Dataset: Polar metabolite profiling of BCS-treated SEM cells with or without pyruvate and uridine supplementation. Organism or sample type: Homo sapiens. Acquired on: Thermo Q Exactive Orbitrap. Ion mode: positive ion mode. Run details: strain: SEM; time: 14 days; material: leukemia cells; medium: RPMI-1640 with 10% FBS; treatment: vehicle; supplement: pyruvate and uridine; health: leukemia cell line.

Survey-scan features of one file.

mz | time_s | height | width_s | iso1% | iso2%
249.107 | 690 | 1.7e5 | 8 | - | -
232.081 | 690 | 1.4e5 | 6 | - | -
216.086 | 690 | 1.2e5 | 11 | - | -
275.087 | 690 | 1.2e5 | 8 | - | -
258.109 | 690 | 1.1e5 | 6 | - | -
296.096 | 690 | 9.8e4 | 11 | - | -
185.092 | 690 | 8.5e4 | 11 | - | -
430.088 | 690 | 6.5e4 | 11 | - | -
247.093 | 690 | 5.3e4 | 28 | - | -
131.053 | 690 | 4.9e4 | 18 | - | -
171.076 | 690 | 4.4e4 | 26 | - | -
445.107 | 692 | 5.8e4 | 20 | - | -
404.023 | 693 | 2.3e5 | 15 | - | -
290.145 | 693 | 7.2e4 | 12 | - | -
450.064 | 693 | 6.1e4 | 25 | - | -
426.005 | 693 | 6.1e4 | 12 | - | -
427.097 | 695 | 1.3e5 | 25 | - | -
181.089 | 696 | 7.6e4 | 60 | - | -
484.274 | 696 | 5.8e4 | 14 | - | -
426.102 | 696 | 4.0e4 | 21 | - | -
242.641 | 698 | 5.2e5 | 15 | 25 | -
537.037 | 698 | 1.2e5 | 26 | 21 | -
89.107 | 698 | 7.0e4 | 45 | - | -
392.061 | 698 | 5.4e4 | 29 | - | -
472.045 | 698 | 4.7e4 | 26 | - | -
188.175 | 699 | 5.4e5 | 41 | 9 | -
146.165 | 699 | 2.3e5 | 40 | - | -
618.067 | 699 | 1.3e5 | 51 | - | -
234.076 | 699 | 1.0e5 | 51 | - | -
706.362 | 699 | 9.0e4 | 37 | - | -
243.964 | 699 | 7.7e4 | 15 | - | -
129.138 | 699 | 6.2e4 | 38 | - | -
432.053 | 699 | 6.2e4 | 26 | - | -
184.108 | 699 | 5.8e4 | 72 | - | -
203.150 | 701 | 4.5e5 | 15 | 9 | -
645.126 | 701 | 1.3e5 | 14 | 22 | -
648.129 | 701 | 4.2e4 | 11 | - | -
340.078 | 704 | 5.9e4 | 11 | - | -
174.997 | 705 | 1.5e5 | 15 | - | -
211.018 | 705 | 1.0e5 | 15 | - | -
